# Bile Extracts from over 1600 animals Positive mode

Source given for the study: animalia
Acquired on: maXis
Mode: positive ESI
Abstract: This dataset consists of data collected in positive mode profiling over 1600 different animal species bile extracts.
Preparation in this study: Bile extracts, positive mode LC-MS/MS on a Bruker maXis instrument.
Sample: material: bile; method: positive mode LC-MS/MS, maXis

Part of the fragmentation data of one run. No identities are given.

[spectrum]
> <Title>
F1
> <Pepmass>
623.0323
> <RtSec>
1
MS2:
269.935 (45),
287.950 (41),
289.943 (69),
290.927 (41),
329.958 (47),
331.946 (98),
333.950 (43),
351.960 (92),
373.963 (46),
393.970 (235),
395.968 (44),
413.975 (126),
415.973 (155),
455.985 (206),
457.983 (66),
475.994 (212),
477.989 (394),
478.983 (53),
540.006 (999),
541.010 (105),
558.014 (336),
623.031 (918)

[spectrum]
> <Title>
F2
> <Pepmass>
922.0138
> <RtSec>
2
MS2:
540.003 (53),
584.927 (49),
644.027 (69),
789.971 (54),
790.985 (49),
922.021 (999)

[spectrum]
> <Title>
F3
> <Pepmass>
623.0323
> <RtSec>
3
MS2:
287.947 (48),
289.942 (81),
291.937 (50),
329.962 (47),
331.952 (120),
333.948 (47),
351.960 (89),
353.955 (46),
373.961 (51),
393.971 (196),
395.962 (48),
413.976 (152),
415.973 (133),
455.988 (213),
457.982 (61),
475.994 (235),
477.989 (403),
478.985 (51),
540.006 (999),
541.006 (117),
558.018 (341),
623.031 (985)

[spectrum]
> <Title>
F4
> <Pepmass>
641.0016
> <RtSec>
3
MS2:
439.925 (331),
455.972 (327),
540.005 (322),
602.018 (999),
603.002 (381)

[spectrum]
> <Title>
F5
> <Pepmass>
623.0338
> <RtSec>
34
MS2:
269.938 (55),
274.933 (49),
287.947 (69),
289.942 (81),
291.941 (49),
331.954 (126),
351.959 (86),
353.958 (59),
373.964 (61),
393.971 (304),
395.968 (53),
413.977 (154),
415.971 (127),
455.986 (254),
457.982 (90),
475.992 (258),
477.989 (364),
478.987 (52),
540.007 (999),
541.009 (138),
558.015 (375),
623.033 (998)

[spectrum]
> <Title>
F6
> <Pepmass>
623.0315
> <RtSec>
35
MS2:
287.944 (44),
289.944 (82),
290.930 (50),
331.954 (140),
333.955 (41),
351.959 (75),
352.947 (41),
353.954 (50),
373.964 (53),
393.971 (209),
395.965 (44),
413.975 (157),
415.972 (143),
455.988 (210),
457.984 (80),
475.993 (227),
477.990 (427),
478.988 (50),
540.007 (999),
541.008 (114),
558.016 (347),
623.029 (906)

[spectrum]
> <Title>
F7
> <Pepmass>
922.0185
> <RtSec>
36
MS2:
210.071 (54),
789.989 (46),
922.012 (999)

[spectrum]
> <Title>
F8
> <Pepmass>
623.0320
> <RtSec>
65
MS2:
245.935 (46),
287.949 (62),
289.944 (78),
291.942 (49),
331.953 (117),
351.959 (78),
352.945 (50),
353.949 (51),
393.970 (265),
395.971 (53),
413.976 (172),
415.972 (174),
455.985 (194),
457.981 (79),
475.995 (224),
477.989 (407),
478.980 (59),
539.881 (46),
540.005 (999),
541.011 (132),
558.017 (342),
623.033 (971)

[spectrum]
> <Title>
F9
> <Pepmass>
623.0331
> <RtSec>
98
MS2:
269.938 (36),
287.947 (41),
289.943 (73),
290.925 (50),
291.935 (50),
331.955 (96),
333.948 (39),
351.962 (84),
353.954 (60),
373.957 (43),
393.971 (214),
395.971 (47),
413.975 (144),
415.970 (137),
455.988 (186),
457.983 (50),
475.995 (197),
477.989 (361),
540.007 (999),
541.011 (120),
558.016 (324),
623.031 (900)

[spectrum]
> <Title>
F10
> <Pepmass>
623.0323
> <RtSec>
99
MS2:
125.991 (49),
269.939 (55),
289.943 (73),
290.929 (52),
291.939 (57),
311.948 (48),
331.955 (114),
333.950 (49),
351.959 (92),
353.955 (67),
393.967 (211),
413.978 (159),
415.973 (163),
455.991 (193),
457.979 (66),
475.994 (265),
477.988 (418),
478.990 (50),
540.005 (997),
541.003 (114),
558.017 (362),
623.033 (999)

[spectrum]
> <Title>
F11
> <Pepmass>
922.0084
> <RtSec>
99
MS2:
921.063 (48),
921.746 (80),
921.873 (189),
922.013 (999)

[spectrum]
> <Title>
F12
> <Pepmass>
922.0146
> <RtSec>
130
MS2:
776.796 (52),
922.014 (999)

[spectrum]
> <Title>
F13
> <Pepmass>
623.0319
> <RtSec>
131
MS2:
269.935 (42),
287.947 (50),
289.944 (64),
290.929 (45),
291.938 (47),
331.953 (135),
333.948 (41),
351.960 (96),
352.949 (41),
353.955 (46),
393.971 (227),
413.978 (161),
415.971 (144),
455.986 (190),
457.982 (92),
475.992 (215),
477.991 (391),
478.987 (39),
540.006 (999),
541.010 (134),
558.015 (334),
623.033 (932)

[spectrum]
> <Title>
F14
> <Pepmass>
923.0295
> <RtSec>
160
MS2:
146.068 (38),
225.112 (30),
226.011 (33),
301.008 (58),
301.072 (999),
302.030 (82),
302.076 (232),
303.065 (82),
304.077 (53),
319.108 (34),
678.005 (49),
789.913 (33),
790.009 (45),
923.031 (144)

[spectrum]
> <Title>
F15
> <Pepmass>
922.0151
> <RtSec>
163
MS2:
135.005 (66),
184.896 (55),
301.071 (565),
303.068 (70),
409.904 (69),
579.144 (55),
922.013 (999)

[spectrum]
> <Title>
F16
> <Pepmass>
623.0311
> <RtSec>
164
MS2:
269.941 (47),
287.947 (50),
289.946 (60),
290.930 (44),
331.954 (128),
351.961 (87),
353.958 (62),
373.966 (44),
393.970 (233),
395.963 (48),
413.976 (187),
415.971 (158),
455.989 (221),
457.982 (74),
475.992 (235),
477.991 (444),
478.988 (61),
540.005 (999),
541.007 (123),
558.016 (370),
559.028 (50),
623.034 (954)

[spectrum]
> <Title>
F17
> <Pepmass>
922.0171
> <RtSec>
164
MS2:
255.131 (52),
301.011 (57),
301.071 (465),
301.139 (54),
302.050 (54),
302.076 (81),
644.023 (101),
922.018 (999)

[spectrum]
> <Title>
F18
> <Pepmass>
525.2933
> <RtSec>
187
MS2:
140.080 (712),
167.094 (666),
239.021 (647),
245.065 (897),
249.057 (999),
315.928 (647),
393.187 (638),
443.151 (638)

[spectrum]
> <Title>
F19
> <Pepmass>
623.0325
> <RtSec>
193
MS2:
269.941 (45),
289.943 (82),
291.941 (49),
331.951 (125),
333.949 (62),
351.958 (80),
353.954 (51),
371.972 (49),
373.969 (57),
393.971 (259),
395.968 (54),
413.976 (156),
415.973 (150),
455.987 (234),
457.988 (82),
475.995 (248),
477.989 (418),
540.005 (999),
541.011 (146),
558.016 (354),
559.026 (61),
623.033 (897)

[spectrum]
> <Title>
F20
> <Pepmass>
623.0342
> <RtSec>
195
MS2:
269.932 (46),
287.948 (47),
289.944 (88),
290.927 (45),
329.960 (53),
331.953 (101),
351.954 (87),
353.955 (52),
373.966 (42),
393.968 (211),
413.973 (164),
415.973 (139),
455.986 (189),
457.977 (84),
475.991 (243),
477.989 (365),
478.978 (49),
540.006 (999),
541.009 (126),
558.018 (338),
559.022 (52),
623.032 (925)

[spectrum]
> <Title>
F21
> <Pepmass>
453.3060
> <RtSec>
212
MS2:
100.115 (23),
153.140 (780),
154.138 (34),
169.168 (94),
170.180 (27),
181.097 (47),
181.135 (526),
182.133 (40),
186.125 (25),
197.166 (75),
201.133 (29),
205.125 (29),
209.128 (999),
210.102 (41),
210.132 (141),
225.158 (58),
257.180 (37),
322.216 (106),
323.212 (41),
340.225 (24),
356.260 (31),
453.306 (42)

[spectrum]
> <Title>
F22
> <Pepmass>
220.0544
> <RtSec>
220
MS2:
109.014 (26),
117.060 (25),
124.019 (87),
127.050 (24),
136.023 (139),
136.113 (25),
137.029 (33),
150.040 (224),
151.005 (23),
151.038 (106),
160.027 (23),
164.065 (29),
175.034 (53),
177.012 (65),
177.048 (999),
178.053 (80),
187.079 (28),
188.068 (42),
192.060 (27),
220.053 (793)

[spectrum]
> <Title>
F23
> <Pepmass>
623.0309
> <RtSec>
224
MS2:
287.942 (50),
289.945 (81),
290.926 (51),
291.938 (45),
329.960 (61),
331.955 (123),
333.949 (64),
351.959 (82),
352.947 (49),
353.958 (68),
393.970 (235),
413.978 (155),
415.970 (151),
455.986 (191),
457.978 (67),
475.992 (218),
477.989 (392),
478.980 (46),
540.006 (999),
541.007 (107),
558.016 (341),
623.033 (891)

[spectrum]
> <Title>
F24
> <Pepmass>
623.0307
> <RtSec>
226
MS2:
269.933 (45),
287.945 (47),
289.942 (97),
290.929 (50),
291.938 (44),
331.951 (124),
333.947 (57),
351.961 (141),
353.956 (61),
393.969 (272),
395.965 (50),
413.974 (155),
415.972 (168),
455.989 (203),
475.993 (228),
477.988 (419),
478.984 (49),
540.005 (999),
541.011 (120),
558.016 (384),
559.019 (49),
623.032 (867)

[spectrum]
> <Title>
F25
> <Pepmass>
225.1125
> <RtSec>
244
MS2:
105.072 (50),
119.062 (51),
122.022 (61),
136.022 (331),
138.087 (60),
166.989 (290),
167.994 (72),
179.942 (52),
179.992 (999),
180.996 (154),
182.000 (50),
197.000 (53),
207.986 (120),
209.981 (60)

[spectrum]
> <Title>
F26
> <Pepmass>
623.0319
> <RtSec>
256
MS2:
125.993 (42),
204.976 (37),
289.943 (59),
290.927 (37),
291.935 (46),
331.954 (128),
351.961 (75),
352.947 (40),
353.957 (44),
393.969 (207),
413.979 (142),
415.970 (118),
455.987 (198),
457.980 (50),
475.993 (238),
477.988 (373),
478.984 (42),
540.005 (999),
541.005 (101),
557.946 (44),
558.016 (282),
623.034 (875)

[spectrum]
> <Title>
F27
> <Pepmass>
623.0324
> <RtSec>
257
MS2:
245.937 (55),
287.946 (72),
289.943 (97),
290.926 (54),
329.955 (55),
331.955 (121),
351.955 (62),
353.955 (49),
373.961 (55),
393.971 (261),
395.965 (67),
413.975 (173),
415.972 (165),
455.986 (212),
457.990 (80),
475.994 (262),
477.989 (426),
478.991 (60),
540.005 (999),
541.007 (133),
558.018 (371),
623.033 (920)

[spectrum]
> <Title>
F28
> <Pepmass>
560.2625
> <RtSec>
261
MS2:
173.085 (18),
199.142 (27),
242.007 (21),
267.177 (25),
272.056 (21),
275.112 (27),
281.193 (17),
335.232 (19),
344.205 (20),
407.204 (17),
462.957 (21),
504.208 (19),
516.154 (20),
521.210 (20),
524.214 (17),
524.257 (36),
560.261 (999)

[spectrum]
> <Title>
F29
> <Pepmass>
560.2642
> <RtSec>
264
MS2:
207.107 (32),
223.025 (31),
292.166 (29),
311.102 (61),
312.148 (28),
375.260 (28),
476.300 (36),
524.226 (35),
560.263 (999)

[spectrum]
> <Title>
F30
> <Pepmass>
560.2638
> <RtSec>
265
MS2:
138.902 (40),
187.125 (55),
213.127 (42),
235.048 (45),
242.003 (39),
293.004 (44),
316.190 (42),
340.117 (42),
379.237 (45),
394.035 (41),
414.161 (44),
490.156 (37),
506.220 (40),
524.244 (49),
560.263 (999)

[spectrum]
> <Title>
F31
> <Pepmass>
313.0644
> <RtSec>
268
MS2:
136.021 (66),
146.080 (261),
147.086 (62),
149.063 (47),
150.055 (63),
156.127 (42),
164.119 (61),
166.980 (60),
167.993 (999),
168.066 (43),
168.988 (76),
169.981 (70),
173.025 (60),
185.072 (47),
193.096 (45),
194.015 (42),
196.044 (45),
198.023 (42),
198.087 (47),
206.014 (47),
223.983 (47),
224.023 (322)

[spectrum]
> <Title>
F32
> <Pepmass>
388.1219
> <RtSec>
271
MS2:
99.063 (63),
123.123 (52),
130.128 (61),
131.078 (58),
135.986 (50),
147.068 (52),
149.018 (65),
151.061 (56),
154.092 (53),
162.069 (73),
165.977 (165),
166.989 (115),
167.034 (51),
179.972 (63),
194.010 (999),
195.012 (120),
196.006 (92),
260.897 (55),
265.152 (53),
271.890 (52),
276.092 (50),
292.085 (59)

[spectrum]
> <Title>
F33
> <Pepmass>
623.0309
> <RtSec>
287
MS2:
204.974 (42),
269.939 (51),
289.938 (57),
290.927 (69),
291.936 (44),
331.950 (100),
351.958 (82),
353.952 (44),
373.959 (50),
393.971 (231),
413.976 (167),
415.972 (156),
455.987 (200),
457.985 (50),
475.991 (197),
476.993 (44),
477.988 (424),
478.980 (46),
540.006 (999),
541.013 (101),
558.020 (338),
623.033 (894)

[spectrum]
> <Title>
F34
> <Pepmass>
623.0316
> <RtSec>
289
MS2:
269.935 (61),
287.943 (52),
289.947 (77),
329.958 (60),
331.954 (122),
333.949 (49),
351.957 (94),
352.947 (50),
353.949 (48),
393.967 (210),
413.978 (154),
415.973 (144),
455.987 (194),
457.986 (68),
475.996 (230),
477.990 (395),
478.989 (58),
540.006 (971),
541.004 (139),
558.018 (388),
559.024 (53),
623.031 (999)

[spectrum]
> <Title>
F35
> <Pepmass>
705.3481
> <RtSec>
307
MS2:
379.307 (57),
397.277 (84),
397.331 (510),
398.346 (120),
399.360 (67),
453.275 (58),
459.291 (117),
477.308 (137),
478.294 (108),
533.332 (136),
539.271 (70),
551.343 (999),
552.275 (61),
552.347 (238),
553.344 (112),
613.299 (179),
644.014 (102),
685.956 (46),
687.312 (122),
687.350 (94),
688.363 (48),
705.353 (298)

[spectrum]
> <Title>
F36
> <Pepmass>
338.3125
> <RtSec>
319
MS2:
109.104 (153),
111.118 (138),
147.078 (100),
167.994 (86),
193.196 (79),
222.184 (90),
222.222 (502),
223.226 (91),
224.179 (106),
224.235 (999),
225.221 (388),
225.254 (119),
238.250 (99),
252.222 (106),
254.242 (229),
265.267 (852),
266.261 (142),
267.266 (85),
295.277 (195),
296.270 (134),
336.252 (94),
338.312 (177)

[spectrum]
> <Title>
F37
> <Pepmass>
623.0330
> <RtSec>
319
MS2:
204.975 (51),
245.936 (46),
269.940 (55),
289.944 (71),
290.928 (57),
331.949 (131),
351.959 (103),
353.952 (68),
393.964 (215),
395.967 (54),
413.977 (135),
415.972 (161),
455.987 (202),
457.987 (66),
475.993 (234),
477.987 (391),
478.977 (60),
540.005 (999),
541.007 (147),
558.017 (370),
559.025 (48),
623.032 (844)

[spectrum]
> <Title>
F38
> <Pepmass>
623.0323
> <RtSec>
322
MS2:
204.976 (51),
269.936 (70),
287.945 (50),
289.941 (75),
291.936 (50),
329.958 (44),
331.954 (123),
333.950 (46),
351.960 (79),
353.954 (46),
393.970 (229),
413.975 (159),
415.971 (192),
455.989 (192),
457.984 (77),
475.992 (271),
477.915 (51),
477.986 (377),
540.006 (999),
541.008 (153),
558.017 (397),
623.031 (864)

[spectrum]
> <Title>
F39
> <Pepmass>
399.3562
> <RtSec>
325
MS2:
115.963 (46),
123.080 (41),
153.100 (36),
164.038 (39),
200.018 (34),
207.055 (34),
258.961 (33),
265.044 (39),
274.150 (37),
279.133 (47),
339.227 (48),
365.267 (33),
365.313 (36),
384.257 (39),
397.233 (77),
397.334 (113),
399.357 (999)

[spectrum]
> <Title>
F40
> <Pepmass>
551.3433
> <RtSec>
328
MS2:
152.066 (56),
184.064 (63),
195.077 (53),
232.071 (53),
272.295 (131),
305.232 (65),
339.232 (56),
379.339 (169),
380.302 (57),
397.338 (999),
398.321 (216),
398.349 (244),
399.349 (166),
438.181 (59),
441.285 (79),
459.243 (62),
459.293 (139),
461.266 (71),
477.258 (54),
477.315 (192),
478.322 (71),
551.348 (372)

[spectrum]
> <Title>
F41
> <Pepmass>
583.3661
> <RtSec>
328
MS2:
272.272 (78),
274.956 (50),
379.334 (138),
397.213 (67),
397.342 (999),
398.338 (200),
411.349 (100),
429.323 (69),
429.372 (138),
437.202 (68),
459.292 (162),
460.305 (56),
477.240 (118),
477.314 (306),
478.311 (97),
479.306 (54),
492.338 (55),
551.261 (158),
551.334 (659),
552.328 (236),
553.324 (73),
565.370 (80)

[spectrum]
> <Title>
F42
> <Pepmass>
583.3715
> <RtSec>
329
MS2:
184.086 (54),
379.296 (105),
379.326 (199),
380.337 (68),
381.334 (47),
397.335 (999),
398.347 (190),
399.351 (72),
411.349 (138),
429.308 (70),
429.364 (197),
437.195 (73),
459.297 (232),
460.292 (59),
477.166 (62),
477.306 (380),
478.312 (110),
551.239 (70),
551.344 (695),
552.348 (244),
553.235 (65),
553.354 (104)

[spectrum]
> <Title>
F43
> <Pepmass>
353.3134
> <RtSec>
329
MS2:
97.068 (37),
105.068 (43),
123.059 (42),
125.997 (44),
126.083 (37),
127.068 (35),
140.096 (39),
145.102 (41),
188.103 (51),
210.063 (37),
227.143 (35),
234.156 (38),
239.256 (35),
265.257 (94),
280.261 (56),
309.277 (134),
311.145 (49),
353.317 (999)

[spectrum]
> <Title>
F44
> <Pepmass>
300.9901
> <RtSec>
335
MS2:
123.019 (23),
135.013 (61),
138.968 (29),
165.980 (999),
166.982 (81),
167.973 (100),
183.987 (104),
184.995 (25),
185.142 (25),
185.983 (28),
189.132 (22),
207.009 (27),
240.276 (55),
266.985 (21),
268.005 (32),
272.993 (29),
300.990 (451)

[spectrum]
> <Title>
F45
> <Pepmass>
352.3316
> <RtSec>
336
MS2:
184.166 (56),
207.216 (65),
208.200 (71),
236.236 (756),
237.121 (65),
237.237 (224),
238.252 (999),
239.205 (121),
239.239 (212),
240.240 (95),
250.260 (93),
266.251 (96),
268.233 (167),
268.260 (215),
270.908 (53),
279.275 (996),
280.268 (155),
309.240 (67),
309.286 (144),
310.276 (62),
350.281 (175),
352.335 (235)

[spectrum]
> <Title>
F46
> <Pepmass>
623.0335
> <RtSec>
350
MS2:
289.943 (58),
290.926 (56),
291.944 (48),
331.955 (139),
333.951 (56),
351.960 (98),
353.951 (48),
373.963 (47),
393.972 (281),
395.969 (55),
413.973 (147),
415.974 (117),
416.961 (55),
455.988 (189),
457.979 (90),
475.994 (234),
477.986 (408),
478.984 (54),
540.005 (999),
541.009 (149),
558.018 (370),
623.032 (969)

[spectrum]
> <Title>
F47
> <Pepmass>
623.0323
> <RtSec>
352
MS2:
125.991 (52),
269.929 (47),
287.947 (51),
289.942 (102),
290.925 (57),
291.942 (49),
331.949 (111),
333.950 (67),
351.961 (98),
391.972 (48),
393.971 (230),
413.974 (188),
415.975 (142),
455.990 (220),
457.987 (74),
475.994 (256),
477.989 (390),
540.006 (999),
541.009 (120),
558.019 (317),
559.025 (52),
623.032 (915)

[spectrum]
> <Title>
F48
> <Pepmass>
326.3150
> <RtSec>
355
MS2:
95.081 (41),
111.098 (41),
152.058 (62),
153.070 (53),
205.054 (49),
228.088 (50),
233.036 (82),
234.034 (36),
238.257 (61),
248.238 (48),
251.043 (80),
251.215 (38),
252.245 (48),
254.194 (41),
265.204 (48),
265.260 (235),
266.267 (98),
294.289 (999),
295.260 (83),
295.294 (261),
324.314 (42),
326.317 (139)

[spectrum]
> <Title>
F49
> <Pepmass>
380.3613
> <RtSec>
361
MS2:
95.085 (50),
99.081 (50),
109.101 (41),
235.241 (43),
250.251 (104),
252.268 (100),
264.265 (937),
265.272 (150),
266.284 (999),
267.270 (382),
268.273 (62),
278.283 (76),
280.289 (43),
293.294 (47),
294.279 (63),
296.294 (277),
297.301 (62),
307.308 (954),
308.311 (179),
337.319 (232),
338.321 (45),
380.361 (213)

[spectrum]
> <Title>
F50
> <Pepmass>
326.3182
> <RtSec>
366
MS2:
107.091 (53),
123.077 (53),
135.119 (117),
153.074 (90),
167.091 (151),
215.018 (85),
223.074 (50),
233.031 (59),
248.236 (108),
254.269 (53),
265.185 (50),
265.223 (111),
265.264 (198),
266.247 (67),
278.183 (66),
294.113 (67),
294.139 (116),
294.293 (999),
295.292 (206),
295.902 (58),
308.259 (119)

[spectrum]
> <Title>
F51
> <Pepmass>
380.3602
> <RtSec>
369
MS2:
95.087 (24),
109.097 (24),
235.240 (53),
264.267 (825),
265.267 (143),
266.283 (999),
267.272 (220),
268.271 (56),
278.281 (119),
280.299 (58),
293.291 (25),
294.276 (38),
296.293 (246),
297.274 (28),
297.300 (31),
307.310 (701),
308.312 (148),
310.303 (29),
337.319 (171),
338.325 (31),
380.362 (198)

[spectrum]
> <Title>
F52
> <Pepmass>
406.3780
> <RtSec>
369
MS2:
97.103 (64),
101.064 (68),
121.103 (67),
184.073 (149),
261.255 (71),
264.266 (90),
290.282 (999),
291.252 (62),
291.289 (168),
292.302 (727),
293.285 (245),
294.276 (64),
304.297 (79),
320.290 (62),
322.311 (181),
323.303 (82),
333.321 (646),
334.323 (143),
363.334 (138),
404.309 (86),
404.338 (99),
406.378 (220)

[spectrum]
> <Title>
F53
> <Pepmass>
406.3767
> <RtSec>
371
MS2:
107.049 (100),
107.089 (109),
134.997 (79),
149.131 (80),
184.072 (175),
261.255 (205),
290.285 (999),
291.282 (259),
292.296 (940),
293.266 (186),
293.290 (295),
294.287 (187),
304.300 (77),
306.310 (102),
322.307 (221),
333.325 (608),
334.298 (147),
334.327 (181),
363.300 (135),
363.339 (110),
404.303 (99),
404.335 (116)

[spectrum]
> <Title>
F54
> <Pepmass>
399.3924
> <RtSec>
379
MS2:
144.086 (28),
144.103 (30),
167.992 (268),
168.996 (56),
174.152 (97),
175.150 (25),
184.075 (24),
200.117 (25),
200.166 (296),
201.160 (21),
206.006 (22),
224.014 (99),
226.200 (35),
226.251 (999),
227.256 (150),
230.177 (269),
231.176 (76),
268.299 (21),
396.357 (23),
397.349 (30)

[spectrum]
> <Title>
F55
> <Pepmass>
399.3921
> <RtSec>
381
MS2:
118.088 (87),
142.937 (101),
144.099 (82),
167.958 (91),
167.994 (999),
168.997 (100),
169.961 (82),
169.993 (137),
174.125 (61),
174.152 (310),
184.068 (96),
200.167 (287),
201.165 (75),
206.013 (77),
224.023 (245),
225.024 (77),
226.016 (134),
226.205 (131),
226.253 (923),
227.258 (122),
230.172 (887),
231.176 (175)

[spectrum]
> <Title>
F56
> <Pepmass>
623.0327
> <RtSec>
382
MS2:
125.990 (48),
184.073 (226),
204.973 (50),
269.932 (52),
289.943 (70),
291.941 (56),
331.951 (128),
351.964 (109),
353.952 (60),
393.968 (229),
395.959 (51),
413.974 (136),
415.973 (143),
455.986 (212),
457.987 (77),
475.993 (224),
477.988 (396),
540.008 (999),
541.005 (138),
558.014 (297),
559.020 (56),
623.031 (895)

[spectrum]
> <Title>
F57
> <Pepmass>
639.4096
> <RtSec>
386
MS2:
100.076 (14),
155.069 (30),
165.098 (13),
168.981 (13),
184.074 (134),
185.073 (19),
319.219 (27),
345.104 (13),
544.224 (13),
553.308 (30),
639.407 (999)

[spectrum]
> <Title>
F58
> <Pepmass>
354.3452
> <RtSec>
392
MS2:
102.060 (55),
109.106 (43),
133.086 (46),
137.058 (54),
162.063 (44),
183.111 (60),
184.071 (53),
219.141 (67),
219.169 (58),
280.312 (44),
293.245 (45),
293.295 (94),
294.288 (52),
322.252 (79),
322.317 (999),
323.314 (233),
338.276 (82),
338.315 (83),
338.356 (44),
339.284 (46),
352.311 (50),
354.342 (104)

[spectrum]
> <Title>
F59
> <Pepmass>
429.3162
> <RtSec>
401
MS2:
124.985 (58),
144.102 (115),
167.989 (86),
184.062 (71),
200.165 (540),
210.179 (55),
240.172 (58),
247.065 (73),
254.234 (55),
254.282 (999),
255.284 (326),
268.107 (65),
277.092 (55),
310.243 (54),
350.278 (53),
371.150 (96),
372.153 (55),
407.211 (58),
427.348 (110),
429.314 (589)

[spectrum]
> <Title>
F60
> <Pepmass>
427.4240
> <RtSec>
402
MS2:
135.010 (35),
149.045 (36),
184.082 (40),
185.132 (37),
187.105 (38),
200.161 (313),
201.171 (46),
223.122 (51),
227.155 (42),
254.225 (82),
254.283 (999),
255.285 (86),
256.286 (40),
301.009 (45),
304.280 (38),
318.204 (37),
425.355 (45)

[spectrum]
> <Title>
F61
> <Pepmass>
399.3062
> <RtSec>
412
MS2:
99.991 (31),
112.994 (35),
115.925 (32),
135.001 (28),
184.072 (81),
220.047 (33),
225.161 (29),
236.120 (31),
264.263 (93),
287.148 (29),
336.318 (29),
397.200 (41),
397.257 (26),
397.303 (159),
397.360 (35),
399.306 (999)

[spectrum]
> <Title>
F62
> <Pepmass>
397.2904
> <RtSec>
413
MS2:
105.074 (55),
115.030 (48),
137.106 (35),
146.999 (35),
147.115 (42),
163.034 (40),
167.995 (71),
182.011 (59),
184.074 (119),
193.039 (57),
197.204 (40),
264.271 (75),
303.160 (60),
303.189 (141),
322.326 (37),
331.217 (103),
357.207 (38),
364.334 (44),
364.370 (46),
377.214 (37),
395.267 (43),
397.292 (999)

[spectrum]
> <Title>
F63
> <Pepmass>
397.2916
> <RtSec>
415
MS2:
95.056 (50),
98.990 (79),
100.119 (54),
111.063 (57),
118.090 (54),
163.023 (48),
181.036 (56),
184.065 (84),
188.164 (46),
195.052 (51),
211.054 (61),
264.267 (95),
278.215 (53),
303.174 (96),
322.321 (61),
331.215 (52),
355.220 (48),
364.384 (46),
365.205 (46),
395.273 (60),
395.355 (56),
397.288 (999)
